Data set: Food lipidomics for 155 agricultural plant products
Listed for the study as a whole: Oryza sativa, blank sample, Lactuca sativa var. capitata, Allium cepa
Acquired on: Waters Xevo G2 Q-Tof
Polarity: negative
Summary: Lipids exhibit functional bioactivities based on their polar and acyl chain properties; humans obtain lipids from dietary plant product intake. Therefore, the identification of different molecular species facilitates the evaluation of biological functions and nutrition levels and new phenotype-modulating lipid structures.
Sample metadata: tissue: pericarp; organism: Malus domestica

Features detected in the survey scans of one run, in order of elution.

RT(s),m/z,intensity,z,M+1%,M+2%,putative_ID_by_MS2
291,755.569,4.3e3,1,56,-,
291,745.544,1.5e3,1,62,55,
291,948.665,6.4e2,-,-,-,
291,913.600,6.4e2,-,-,-,
291,709.566,9.3e2,-,-,-,
291,773.569,1.4e3,-,-,-,
291,869.545,1.4e3,-,-,-,
292,471.387,1.3e3,-,-,-,
292,368.367,7.2e2,1,22,-,
292,367.359,2.3e3,-,-,-,
293,158.976,1.1e3,-,-,-,
293,451.415,7.6e2,-,-,-,
293,109.042,7.5e2,-,-,-,
293,180.841,1.0e3,-,-,-,
293,844.623,8.1e2,-,-,-,
293,453.429,6.7e2,1,32,-,
295,467.447,8.0e2,-,-,-,
296,695.470,6.5e2,-,-,-,
296,381.375,2.4e3,-,-,-,
296,465.434,1.6e3,-,-,-,
297,487.415,6.5e2,-,-,-,
297,382.378,8.8e2,-,-,-,
297,115.004,6.9e2,-,-,-,
298,353.344,2.2e3,1,34,-,
298,545.424,3.3e3,1,36,-,
299,832.610,1.3e3,1,45,-,
299,843.598,6.6e2,-,-,-,
299,830.600,1.1e3,-,-,-,
300,515.413,3.0e3,-,-,-,
302,516.416,1.1e3,-,-,-,
302,367.359,1.6e4,1,28,5,
302,989.646,7.2e2,-,-,-,
303,874.663,3.9e3,1,59,-,
303,864.636,2.6e3,1,54,-,
303,891.653,2.0e3,1,57,17,
304,828.657,2.1e3,1,63,-,
304,770.572,2.8e3,1,68,20,
304,503.412,9.1e2,1,42,-,
305,842.596,7.7e2,-,-,-,
306,866.635,7.8e2,-,-,-,
306,771.567,1.3e3,-,-,-,
306,115.002,6.9e2,-,-,-,
307,133.013,1.2e3,-,-,-,
307,180.838,6.9e2,-,-,-,
308,859.616,8.5e2,-,-,-,
308,100.934,1.5e3,-,-,-,
309,626.549,7.4e2,-,-,-,
309,197.806,6.2e2,-,-,-,
309,609.560,3.0e3,1,36,21,
309,465.433,6.4e2,-,-,-,
310,158.977,1.0e3,-,-,-,
310,858.633,1.5e3,1,73,-,
310,757.593,1.0e3,1,47,-,
312,180.840,7.8e2,-,-,-,
312,690.553,6.8e2,-,-,-,
313,395.390,1.9e4,1,30,-,
313,688.571,6.9e2,1,51,-,
313,367.358,1.7e4,1,30,-,
313,197.807,6.3e2,-,-,-,
314,147.032,6.7e2,-,-,-,
315,937.537,1.4e3,1,50,45,
317,976.692,1.1e3,1,51,-,
317,888.681,8.0e3,1,53,22,C49H94NO12-
317,842.676,4.4e3,1,53,-,
317,878.651,4.0e3,1,63,50,
317,1002.658,1.9e3,1,66,44,
318,467.449,1.5e3,1,31,-,
318,905.672,4.1e3,1,53,18,
318,956.673,7.7e2,1,37,-,
318,927.694,6.4e2,-,-,-,
319,940.643,8.9e2,-,-,-,
322,158.975,1.4e3,-,-,-,
323,395.391,1.3e3,-,-,-,
324,499.418,1.1e3,-,-,-,
324,109.039,9.0e2,-,-,-,
324,176.844,1.4e3,-,-,-,
325,178.842,2.2e3,-,-,-,
325,180.839,1.0e3,-,-,-,
325,860.633,8.3e2,-,-,-,
325,695.468,6.7e2,-,-,-,
326,523.473,9.8e2,-,-,-,
326,870.681,9.1e2,1,44,-,
326,887.669,7.0e2,-,-,-,
328,573.454,1.5e4,1,43,8,
328,765.624,8.6e2,-,-,-,
329,811.624,8.0e2,-,-,-,
330,409.406,5.8e3,1,32,-,
330,856.684,8.9e2,-,-,-,
331,919.682,9.4e2,1,62,-,
331,856.696,8.8e2,-,-,-,
332,892.667,1.5e3,-,-,-,
332,902.692,1.7e3,-,-,-,
332,557.460,2.0e3,1,39,-,
333,395.393,5.7e3,1,30,-,
334,798.605,3.6e3,1,59,18,
334,691.430,2.0e3,1,41,19,
335,531.444,2.6e4,1,35,9,C34H59O4-
335,594.439,1.4e3,1,29,-,
336,427.394,1.4e3,-,-,-,
337,109.038,7.1e2,-,-,-,
